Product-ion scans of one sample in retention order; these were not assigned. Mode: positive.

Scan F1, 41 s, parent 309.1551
peak	Ion m/z	Int.
1	129.0224	15
2	170.0704	6
3	173.0512	9
4	181.0494	98
5	182.0542	15
6	210.0553	8
7	220.0350	9
8	225.0762	77
9	226.0810	11
10	231.0638	43
11	232.0672	8
12	235.0744	6
13	242.0574	7
14	259.0608	6
15	260.0672	15
16	274.0491	6
17	275.0909	100
18	276.0871	9

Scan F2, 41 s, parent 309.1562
peak	Ion m/z	Int.
1	104.1085	6
2	129.0259	19
3	151.0397	7
4	173.0511	9
5	181.0492	100
6	182.0530	11
7	203.0334	5
8	220.0352	9
9	225.0765	70
10	226.0774	12
11	231.0651	49
12	232.0720	7
13	242.0583	8
14	260.0658	21
15	261.0700	7
16	263.0746	5
17	275.0911	93
18	276.0948	22

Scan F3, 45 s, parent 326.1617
peak	Ion m/z	Int.
1	107.0488	23
2	136.0644	5
3	148.0614	32
4	149.0599	5
5	160.0634	8
6	162.0743	6
7	162.0880	7
8	202.1044	10
9	220.1199	100
10	221.1208	26
11	268.1142	4
12	326.1642	14

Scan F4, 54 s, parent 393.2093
peak	Ion m/z	Int.
1	100.9955	3
2	103.0568	3
3	136.0724	3
4	138.0668	3
5	149.0246	8
6	153.0192	12
7	179.0404	3
8	187.0817	3
9	191.0334	3
10	223.0608	9
11	275.0604	3
12	276.0880	3
13	287.0566	4
14	313.0606	3
15	327.1536	3
16	335.1677	4
17	373.9669	4
18	393.2077	100

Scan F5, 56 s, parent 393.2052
peak	Ion m/z	Int.
1	127.0462	6
2	138.0639	8
3	139.0482	7
4	149.0203	6
5	153.0180	25
6	159.0501	7
7	179.0373	10
8	180.0279	7
9	189.0686	9
10	205.0494	8
11	223.0598	59
12	224.0612	10
13	237.1117	7
14	247.0614	14
15	275.0548	7
16	281.1013	6
17	331.9578	6
18	393.2080	100

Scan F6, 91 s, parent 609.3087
peak	Ion m/z	Int.
1	123.0853	4
2	207.1245	4
3	311.9832	4
4	342.1894	4
5	408.2130	4
6	609.3129	100

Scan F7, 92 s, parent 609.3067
peak	Ion m/z	Int.
1	297.9892	1
2	609.3100	100

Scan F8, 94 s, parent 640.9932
peak	Ion m/z	Int.
1	139.0420	6
2	289.9942	5
3	309.0655	5
4	455.9879	7
5	518.0058	5
6	540.0043	7
7	581.9821	6
8	582.0287	13
9	602.0234	100
10	603.0234	25
11	637.9666	7
12	641.0021	5

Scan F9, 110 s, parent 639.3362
peak	Ion m/z	Int.
1	219.1488	14
2	222.1122	47
3	223.1168	23
4	291.1669	13
5	293.1871	16
6	294.1834	7
7	339.2210	7
8	457.9795	7
9	518.0061	10
10	540.0032	6
11	562.0080	8
12	582.0073	8
13	602.0249	100
14	603.0240	8
15	622.0229	7
16	622.3362	8
17	637.2485	8
18	639.3330	19

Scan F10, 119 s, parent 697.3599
peak	Ion m/z	Int.
1	123.0198	3
2	318.9954	3
3	412.9332	3
4	453.9889	3
5	619.0355	3
6	622.0370	5
7	636.2106	3
8	653.7958	3
9	697.3654	100

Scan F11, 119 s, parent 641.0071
peak	Ion m/z	Int.
1	248.9800	5
2	300.9943	7
3	315.1415	4
4	337.2024	5
5	339.2184	8
6	455.9890	8
7	502.0013	5
8	518.0060	8
9	521.9825	6
10	538.0085	7
11	540.0034	7
12	561.9977	5
13	582.0098	16
14	599.9470	5
15	602.0241	100
16	603.0245	13
17	619.9703	8
18	622.0303	5

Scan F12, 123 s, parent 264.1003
peak	Ion m/z	Int.
1	115.0547	8
2	130.0641	6
3	144.0449	6
4	155.0586	6
5	170.0561	10
6	171.0681	5
7	180.0523	5
8	191.0861	15
9	199.1170	6
10	225.0684	4
11	236.1093	11
12	237.0789	4
13	237.1099	4
14	264.1031	100

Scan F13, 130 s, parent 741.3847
peak	Ion m/z	Int.
1	137.0181	2
2	271.0303	1
3	299.0584	2
4	335.1643	2
5	602.0172	1
6	622.0340	3
7	741.3868	100

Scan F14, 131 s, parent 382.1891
peak	Ion m/z	Int.
1	115.9570	54
2	120.0816	49
3	137.0559	62
4	145.0502	56
5	151.9834	50
6	181.0823	47
7	228.1012	100
8	247.9314	49
9	258.0709	56
10	269.9388	45
11	306.1552	46
12	321.2108	47
13	329.9576	49
14	331.2187	53
15	339.2155	76
16	340.2228	49
17	364.1486	56
18	380.1358	48

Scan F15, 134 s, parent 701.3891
peak	Ion m/z	Int.
1	129.0981	1
2	135.1024	1
3	235.1501	1
4	249.1255	1
5	355.2464	1
6	539.9918	1
7	622.0311	4
8	643.9958	7
9	701.3954	100

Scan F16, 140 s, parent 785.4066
peak	Ion m/z	Int.
1	111.0457	2
2	130.1078	1
3	150.0559	1
4	187.1121	1
5	331.0831	15
6	332.0822	4
7	333.1146	1
8	514.5377	1
9	569.0075	1
10	644.0223	1
11	785.4147	100

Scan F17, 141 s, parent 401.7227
peak	Ion m/z	Int.
1	115.9600	100
2	116.9693	19
3	117.9603	34
4	133.9701	85
5	148.9660	19
6	207.0541	53
7	247.9310	41
8	261.1309	30
9	277.0908	31
10	313.9430	24
11	339.2238	28
12	347.1673	27
13	349.1879	29
14	353.1702	25
15	353.9851	22
16	373.9612	25
17	375.1951	25
18	397.9601	21

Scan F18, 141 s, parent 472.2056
peak	Ion m/z	Int.
1	110.0697	12
2	178.0970	47
3	184.1101	5
4	196.1080	100
5	197.1121	6
6	454.1938	5
7	472.2070	15

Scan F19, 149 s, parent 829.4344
peak	Ion m/z	Int.
1	135.0889	4
2	209.1119	4
3	644.0073	4
4	829.4405	100

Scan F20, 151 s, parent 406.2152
peak	Ion m/z	Int.
1	145.0488	62
2	164.9853	43
3	176.0622	44
4	202.0854	56
5	209.0785	52
6	233.0682	50
7	252.0896	45
8	271.0605	42
9	277.0861	67
10	281.0768	48
11	295.0544	42
12	321.2138	84
13	322.2081	52
14	337.1990	97
15	339.2200	100
16	340.2160	48

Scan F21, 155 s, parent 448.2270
peak	Ion m/z	Int.
1	86.0976	26
2	99.0453	26
3	111.0437	24
4	115.0860	22
5	120.0832	27
6	186.9324	21
7	233.0718	32
8	253.0936	21
9	274.1471	19
10	287.1396	20
11	297.1188	32
12	303.1496	21
13	375.1937	23
14	393.2092	20
15	435.2135	35
16	436.2385	24
17	437.2405	21
18	448.2274	100

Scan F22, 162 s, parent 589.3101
peak	Ion m/z	Int.
1	113.0625	8
2	133.0874	11
3	198.9742	9
4	199.0968	9
5	201.0922	11
6	207.0515	9
7	217.1040	10
8	261.1274	15
9	277.0922	7
10	305.1582	8
11	349.1916	10
12	393.2097	15
13	481.2633	9
14	558.0131	23
15	586.2994	26
16	586.7974	15
17	587.3065	8
18	589.3152	100

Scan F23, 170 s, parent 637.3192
peak	Ion m/z	Int.
1	343.1646	36
2	344.1726	100
3	345.1772	20
4	469.2561	16
5	470.2628	5
6	512.2395	10
7	637.3231	23

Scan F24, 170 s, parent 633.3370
peak	Ion m/z	Int.
1	133.0845	11
2	139.0356	6
3	177.1112	7
4	261.1283	9
5	305.1602	16
6	331.1833	7
7	343.1649	39
8	344.1714	100
9	349.1850	11
10	393.2112	21
11	437.2310	7
12	469.2636	23
13	481.2491	12
14	510.2242	9
15	512.2388	24
16	630.3411	14
17	630.8344	21
18	633.3416	100

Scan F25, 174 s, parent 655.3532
peak	Ion m/z	Int.
1	133.0869	12
2	217.1088	9
3	261.1298	12
4	277.0982	4
5	305.1587	8
6	327.1987	5
7	349.1825	9
8	393.2111	10
9	437.2363	14
10	438.2383	4
11	481.2632	5
12	482.2536	5
13	525.2960	5
14	622.0391	5
15	652.3430	16
16	652.8359	9
17	653.3462	13
18	655.3506	100

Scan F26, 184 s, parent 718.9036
peak	Ion m/z	Int.
1	133.0884	100
2	144.0748	44
3	177.1133	93
4	199.0941	51
5	217.1069	46
6	287.1360	42
7	305.1568	58
8	349.1857	96
9	350.1876	52
10	369.0456	45
11	375.2030	56
12	393.2129	80
13	437.2318	74
14	481.2582	66
15	525.2906	85
16	569.3162	53
17	613.3535	49
18	635.3268	47

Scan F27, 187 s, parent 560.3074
peak	Ion m/z	Int.
1	89.0537	5
2	133.0719	6
3	133.0903	12
4	177.1086	8
5	185.1398	6
6	221.1382	7
7	255.0654	6
8	329.1494	5
9	339.2289	6
10	371.1748	7
11	387.1563	8
12	402.1846	7
13	509.1625	5
14	557.2944	7
15	557.8016	6
16	558.3156	12
17	558.3807	100
18	560.3085	56

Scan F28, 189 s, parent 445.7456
peak	Ion m/z	Int.
1	98.0959	12
2	273.2198	5
3	398.3391	100
4	399.3411	47
5	400.3465	6
6	430.3298	72
7	431.3271	6
8	445.7455	51

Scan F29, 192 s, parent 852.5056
peak	Ion m/z	Int.
1	850.4898	11
2	852.5054	100

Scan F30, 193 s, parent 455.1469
peak	Ion m/z	Int.
1	107.0500	10
2	157.0645	8
3	185.0563	15
4	199.0739	57
5	200.0778	7
6	229.0478	100
7	230.0518	14
8	239.0680	12
9	255.0663	8
10	257.0466	6
11	377.0981	6
12	398.3416	10

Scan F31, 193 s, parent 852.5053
peak	Ion m/z	Int.
1	850.4902	4
2	852.5054	100

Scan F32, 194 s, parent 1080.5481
peak	Ion m/z	Int.
1	852.5064	100
2	853.5080	49
3	854.5099	12

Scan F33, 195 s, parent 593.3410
peak	Ion m/z	Int.
1	89.0570	8
2	133.0830	14
3	166.0866	9
4	177.1126	15
5	180.1051	5
6	221.1301	4
7	316.1187	5
8	343.1648	13
9	344.1699	15
10	345.1772	86
11	346.1841	16
12	347.1771	4
13	468.2456	100
14	469.2509	33
15	470.2650	39
16	471.2615	10
17	472.2818	4
18	569.3031	5

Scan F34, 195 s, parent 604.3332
peak	Ion m/z	Int.
1	103.0581	7
2	133.0612	8
3	133.0851	14
4	151.0371	8
5	177.1120	16
6	193.0934	7
7	221.1361	14
8	277.0842	7
9	316.0949	6
10	319.1879	9
11	337.2027	8
12	338.2040	6
13	339.2196	10
14	584.2142	8
15	601.3361	6
16	601.8263	13
17	602.3182	8
18	604.3347	100

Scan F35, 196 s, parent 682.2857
peak	Ion m/z	Int.
1	147.0437	10
2	179.0689	14
3	207.0650	33
4	208.0675	4
5	221.0791	100
6	222.0835	10
7	623.2068	6
8	682.2794	6

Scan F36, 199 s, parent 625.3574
peak	Ion m/z	Int.
1	468.2459	7
2	477.9874	6
3	540.0022	13
4	558.0125	5
5	622.0247	100
6	623.0277	31

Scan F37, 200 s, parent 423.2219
peak	Ion m/z	Int.
1	120.0794	9
2	130.0639	9
3	166.0860	6
4	189.0383	6
5	207.0455	6
6	221.1127	8
7	222.1163	6
8	233.0716	8
9	235.1158	8
10	245.0876	7
11	295.1066	12
12	295.1424	100
13	296.1451	45
14	297.1452	11
15	313.1956	6
16	333.2092	6
17	339.2189	13
18	365.1563	7

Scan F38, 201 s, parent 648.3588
peak	Ion m/z	Int.
1	89.0594	3
2	133.0845	11
3	134.0882	1
4	144.0756	5
5	166.0832	1
6	177.1111	10
7	188.1006	3
8	221.1432	2
9	222.1413	1
10	339.0847	1
11	377.1614	2
12	391.1756	2
13	463.2466	1
14	523.2701	1
15	640.3605	1
16	645.3489	3
17	645.8478	4
18	648.3554	100

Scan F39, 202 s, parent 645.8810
peak	Ion m/z	Int.
1	86.0968	23
2	133.0851	100
3	177.1128	81
4	221.1306	56
5	265.1606	33
6	277.0923	25
7	328.1570	24
8	345.1731	37
9	397.0800	30
10	399.0909	53
11	401.1280	33
12	470.2610	58
13	471.2661	25
14	524.1812	45
15	595.3481	97
16	596.3430	41
17	633.2949	36
18	644.0138	34

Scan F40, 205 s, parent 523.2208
peak	Ion m/z	Int.
1	107.0482	42
2	188.0690	14
3	213.0871	6
4	236.1052	33
5	237.1105	6
6	252.0988	6
7	271.1408	7
8	272.1489	18
9	273.1554	5
10	294.1101	100
11	295.1140	20
12	311.1354	6
13	396.2304	4
14	400.1502	32
15	401.1507	7

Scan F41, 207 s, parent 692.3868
peak	Ion m/z	Int.
1	86.0972	1
2	133.0833	7
3	144.0752	2
4	166.0896	3
5	177.1111	13
6	188.0994	2
7	210.1115	1
8	221.1352	4
9	265.1644	1
10	415.9744	2
11	540.0019	2
12	569.3121	2
13	602.0182	2
14	613.3491	1
15	689.3779	6
16	689.8880	3
17	690.3843	3
18	692.3832	100

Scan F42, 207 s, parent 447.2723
peak	Ion m/z	Int.
1	128.0697	17
2	161.1321	5
3	273.2186	8
4	430.3279	100
5	431.3319	21

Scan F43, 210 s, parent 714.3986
peak	Ion m/z	Int.
1	89.0578	1
2	131.0690	2
3	133.0858	6
4	134.0839	1
5	144.0776	7
6	147.0453	1
7	159.0959	1
8	166.0905	4
9	177.1099	5
10	188.1030	3
11	221.1361	4
12	251.0872	3
13	435.2182	1
14	525.2750	1
15	711.3910	7
16	711.8893	3
17	712.3856	4
18	714.3958	100

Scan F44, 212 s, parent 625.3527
peak	Ion m/z	Int.
1	477.9862	6
2	540.0026	14
3	558.0107	4
4	622.0245	100
5	623.0272	32

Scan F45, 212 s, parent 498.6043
peak	Ion m/z	Int.
1	133.0851	94
2	144.0736	42
3	160.0427	20
4	177.1120	67
5	182.0560	22
6	189.0424	42
7	196.0855	42
8	207.0504	64
9	218.0966	30
10	221.1377	24
11	233.0683	72
12	251.0768	61
13	277.0939	100
14	321.1103	25
15	358.1495	21
16	496.5979	34
17	496.9291	37
18	498.5994	45

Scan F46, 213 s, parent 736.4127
peak	Ion m/z	Int.
1	133.0837	6
2	134.0822	1
3	144.0774	5
4	166.0883	2
5	177.1107	7
6	188.1056	5
7	201.1168	1
8	205.0872	1
9	221.1357	5
10	243.1141	1
11	309.1908	1
12	419.2234	1
13	430.3257	4
14	431.3326	1
15	733.4047	3
16	733.8956	3
17	734.4000	1
18	736.4102	100

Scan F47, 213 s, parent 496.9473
peak	Ion m/z	Int.
1	102.0689	23
2	133.0849	100
3	138.0265	20
4	177.1132	88
5	207.0546	22
6	221.1386	45
7	233.0695	30
8	240.1120	27
9	243.1175	24
10	251.0785	62
11	252.0857	24
12	277.0939	83
13	283.1712	25
14	321.1147	23
15	331.1711	25
16	375.1946	20
17	435.2185	29
18	437.2330	44

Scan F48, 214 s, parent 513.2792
peak	Ion m/z	Int.
1	133.0846	43
2	144.0766	16
3	161.0599	11
4	177.1102	40
5	188.1026	13
6	189.0404	10
7	199.0933	10
8	207.0519	16
9	218.0985	12
10	221.1341	11
11	233.0675	19
12	251.0767	30
13	277.0926	25
14	283.1741	10
15	367.1381	10
16	511.2715	56
17	511.6065	55
18	513.2784	100

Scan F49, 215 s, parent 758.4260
peak	Ion m/z	Int.
1	89.0601	2
2	133.0846	7
3	144.0768	5
4	166.0883	4
5	177.1107	6
6	188.0973	3
7	196.0815	1
8	210.1124	2
9	221.1385	3
10	283.1731	1
11	309.1907	1
12	567.2965	1
13	657.3536	1
14	755.3307	1
15	755.4186	3
16	755.9193	3
17	756.9236	1
18	758.4220	100

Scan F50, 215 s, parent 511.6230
peak	Ion m/z	Int.
1	133.0849	100
2	134.0876	17
3	144.0773	32
4	160.0443	17
5	174.0739	26
6	177.1124	99
7	189.0422	20
8	196.0878	18
9	207.0535	23
10	218.0945	18
11	221.1376	38
12	233.0681	61
13	240.1083	16
14	251.0803	83
15	277.0947	58
16	331.1726	17
17	367.1395	18
18	479.2437	15

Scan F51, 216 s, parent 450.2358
peak	Ion m/z	Int.
1	250.1083	4
2	310.1303	8
3	325.1520	100
4	326.1555	22
5	430.3281	33
6	431.3310	12
7	450.2330	5

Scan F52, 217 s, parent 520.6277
peak	Ion m/z	Int.
1	89.0571	23
2	133.0843	99
3	144.0745	28
4	166.0873	12
5	177.1125	100
6	196.0846	13
7	199.0934	11
8	207.0548	21
9	210.1125	12
10	221.1371	35
11	243.1170	12
12	251.0811	21
13	277.0935	14
14	283.1752	13
15	321.1175	11
16	375.1942	13
17	437.2266	12
18	481.2638	17

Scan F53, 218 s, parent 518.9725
peak	Ion m/z	Int.
1	89.0581	33
2	102.0686	8
3	117.0894	9
4	131.0699	10
5	133.0850	100
6	134.0872	10
7	177.1106	63
8	221.1389	15
9	239.1478	8
10	261.1073	13
11	265.1617	7
12	283.1750	9
13	287.1411	9
14	331.1687	7
15	374.1792	9
16	375.1999	7
17	393.2034	8
18	517.2584	6

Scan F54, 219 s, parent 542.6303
peak	Ion m/z	Int.
1	89.0605	9
2	133.0855	36
3	144.0759	14
4	166.0921	9
5	177.1116	26
6	188.1029	9
7	196.0867	7
8	204.0692	7
9	207.0559	8
10	218.0986	7
11	221.1358	11
12	233.0683	12
13	240.1095	7
14	251.0805	9
15	277.0947	10
16	540.6230	42
17	540.9573	42
18	542.6282	100

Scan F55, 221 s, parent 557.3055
peak	Ion m/z	Int.
1	89.0572	3
2	133.0837	19
3	144.0764	11
4	166.0916	9
5	177.1105	20
6	188.1011	9
7	207.0535	3
8	210.1137	5
9	221.1365	6
10	240.1096	3
11	251.0768	4
12	262.1221	5
13	277.0950	6
14	287.1443	3
15	525.2843	3
16	555.2994	33
17	555.6345	33
18	557.3049	100

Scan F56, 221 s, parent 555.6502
peak	Ion m/z	Int.
1	89.0604	14
2	131.0592	18
3	133.0849	100
4	144.0760	52
5	166.0890	43
6	174.0703	18
7	177.1104	71
8	188.1025	43
9	196.0845	24
10	199.0939	13
11	207.0519	15
12	221.1382	31
13	233.0687	18
14	251.0811	13
15	262.1230	19
16	277.0925	22
17	375.1959	14

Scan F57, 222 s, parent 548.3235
peak	Ion m/z	Int.
1	89.0585	17
2	133.0852	92
3	144.0781	30
4	166.0901	25
5	177.1100	100
6	178.1141	11
7	188.1003	22
8	221.1366	44
9	243.1217	11
10	277.0925	11
11	298.1841	13
12	299.1984	34
13	309.1838	13
14	422.2371	16
15	423.2451	11
16	435.2193	11
17	437.2346	15
18	525.2892	18

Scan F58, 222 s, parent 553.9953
peak	Ion m/z	Int.
1	89.0585	22
2	133.0843	94
3	138.0315	16
4	144.0769	44
5	166.0898	28
6	174.0755	17
7	177.1103	100
8	182.0627	15
9	188.0988	18
10	218.0971	25
11	221.1368	31
12	243.1209	15
13	251.0802	24
14	265.1603	14
15	271.1239	15
16	277.0935	44
17	287.1466	16
18	481.2716	17

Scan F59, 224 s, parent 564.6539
peak	Ion m/z	Int.
1	89.0582	20
2	133.0844	100
3	144.0775	29
4	166.0883	19
5	174.0716	14
6	177.1110	84
7	188.1010	23
8	221.1350	21
9	283.1730	13
10	300.1812	12
11	315.1678	56
12	316.1707	18
13	393.2018	11
14	422.2418	75
15	423.2491	35
16	424.2564	20
17	441.2610	12
18	547.3223	16

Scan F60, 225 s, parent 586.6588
peak	Ion m/z	Int.
1	89.0568	11
2	133.0853	38
3	144.0779	16
4	166.0904	18
5	177.1112	28
6	182.0569	8
7	188.1044	23
8	221.1350	11
9	251.0804	8
10	254.1405	8
11	277.0952	8
12	347.1764	7
13	475.9842	7
14	525.2836	7
15	558.0095	22
16	584.6509	31
17	584.9843	35
18	586.6555	100

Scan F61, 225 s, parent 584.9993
peak	Ion m/z	Int.
1	89.0583	29
2	133.0850	100
3	144.0754	56
4	166.0891	46
5	177.1116	93
6	182.0565	18
7	188.1015	50
8	210.1132	32
9	221.1375	31
10	233.0702	17
11	251.0792	15
12	265.1607	14
13	277.0967	15
14	283.1745	19
15	375.1984	18
16	435.2103	15
17	558.0155	45
18	570.3124	14

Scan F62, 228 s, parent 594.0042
peak	Ion m/z	Int.
1	89.0577	37
2	133.0852	100
3	144.0765	30
4	152.0581	11
5	166.0891	27
6	177.1114	90
7	178.1161	13
8	196.0849	13
9	221.1360	42
10	271.0927	14
11	283.1757	12
12	300.1813	18
13	345.1794	14
14	375.1960	16
15	393.2000	13
16	450.1475	15
17	470.2669	32
18	569.3092	17

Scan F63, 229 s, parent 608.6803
peak	Ion m/z	Int.
1	89.0575	15
2	133.0853	100
3	144.0767	13
4	166.0878	16
5	177.1121	77
6	180.1010	17
7	188.1034	14
8	199.0917	15
9	221.1370	40
10	283.1740	14
11	287.1452	9
12	303.1697	8
13	317.1515	10
14	331.1719	9
15	357.1767	10
16	358.1871	11
17	481.2614	10
18	569.3215	9

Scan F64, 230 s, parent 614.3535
peak	Ion m/z	Int.
1	89.0585	17
2	133.0846	63
3	138.0328	26
4	144.0755	35
5	166.0888	42
6	174.0730	14
7	177.1117	100
8	178.1140	16
9	188.1038	35
10	199.0883	20
11	210.1149	14
12	221.1365	42
13	232.1321	23
14	240.1115	15
15	254.1426	15
16	265.1620	14
17	283.1822	15
18	287.1438	18

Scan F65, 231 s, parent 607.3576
peak	Ion m/z	Int.
1	89.0612	33
2	102.0670	14
3	117.0879	8
4	124.0802	10
5	131.0699	13
6	133.0854	100
7	144.0773	10
8	146.0948	12
9	177.1113	59
10	180.1032	11
11	221.1341	28
12	243.1180	7
13	283.1750	15
14	330.0977	13
15	357.1777	11
16	358.1872	23
17	482.1388	7
18	525.2803	7

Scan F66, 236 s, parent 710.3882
peak	Ion m/z	Int.
1	107.0444	4
2	109.0299	3
3	151.0389	4
4	155.0706	4
5	239.0677	4
6	243.9933	3
7	293.1259	15
8	337.1110	3
9	355.2570	3
10	450.1261	3
11	460.2223	9
12	584.2922	4
13	585.3066	39
14	586.3096	18
15	587.2909	3
16	622.0217	5
17	708.3839	4
18	710.3896	100

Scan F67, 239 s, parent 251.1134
peak	Ion m/z	Int.
1	134.0452	47
2	152.0561	6
3	165.0226	17
4	167.0264	6
5	182.0488	100
6	183.0510	7
7	194.0488	5

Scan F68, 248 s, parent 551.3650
peak	Ion m/z	Int.
1	299.1743	46
2	300.1818	98
3	301.1890	71
4	302.1925	12
5	424.2571	10
6	425.2633	15
7	426.2736	100
8	427.2762	28
9	549.3436	16
10	551.3571	46

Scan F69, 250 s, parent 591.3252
peak	Ion m/z	Int.
1	299.1385	44
2	300.1424	8
3	466.2328	100
4	467.2353	33
5	468.2368	5
6	591.3172	16

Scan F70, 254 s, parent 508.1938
peak	Ion m/z	Int.
1	123.0188	4
2	133.0648	39
3	134.0674	5
4	153.0535	7
5	156.0840	5
6	165.0549	100
7	166.0559	7
8	168.1078	4
9	180.1031	5
10	181.0944	4
11	205.0869	4
12	232.1003	7
13	245.1535	4
14	255.2096	5
15	285.1107	37
16	286.1159	11
17	303.1203	15
18	304.1223	4

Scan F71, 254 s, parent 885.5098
peak	Ion m/z	Int.
1	157.1275	4
2	173.0831	6
3	180.1022	8
4	313.1543	5
5	343.1590	11
6	344.1635	5
7	468.2526	32
8	469.2544	10
9	581.3226	5
10	591.3195	5
11	593.3399	31
12	594.3445	6
13	595.3399	7
14	622.0283	5
15	760.4286	29
16	761.4244	6
17	883.4878	8
18	885.5087	100

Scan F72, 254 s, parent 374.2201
peak	Ion m/z	Int.
1	141.1187	4
2	151.0815	4
3	218.0910	5
4	220.1001	8
5	221.1048	22
6	235.1224	38
7	236.1270	5
8	247.9245	4
9	249.1399	59
10	250.1454	100
11	251.1515	11
12	252.1558	4
13	270.9792	6
14	271.9270	5

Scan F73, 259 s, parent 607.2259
peak	Ion m/z	Int.
1	168.1027	16
2	180.1009	8
3	293.1843	8
4	315.0494	100
5	316.0528	17
6	464.2180	9
7	465.2221	6
8	589.3014	5

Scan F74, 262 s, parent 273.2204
peak	Ion m/z	Int.
1	82.0674	5
2	92.0593	5
3	95.0845	7
4	107.0731	7
5	120.0781	5
6	122.0974	19
7	124.0781	5
8	131.0866	7
9	135.0665	8
10	136.0731	9
11	150.0906	100
12	151.0958	11
13	152.1079	6
14	159.1179	5
15	209.1391	5

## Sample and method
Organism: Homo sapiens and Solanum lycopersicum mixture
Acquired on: maXis
Extract: 70/30 methanol/water, SPE Oasis HLB
Serum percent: 0
Material: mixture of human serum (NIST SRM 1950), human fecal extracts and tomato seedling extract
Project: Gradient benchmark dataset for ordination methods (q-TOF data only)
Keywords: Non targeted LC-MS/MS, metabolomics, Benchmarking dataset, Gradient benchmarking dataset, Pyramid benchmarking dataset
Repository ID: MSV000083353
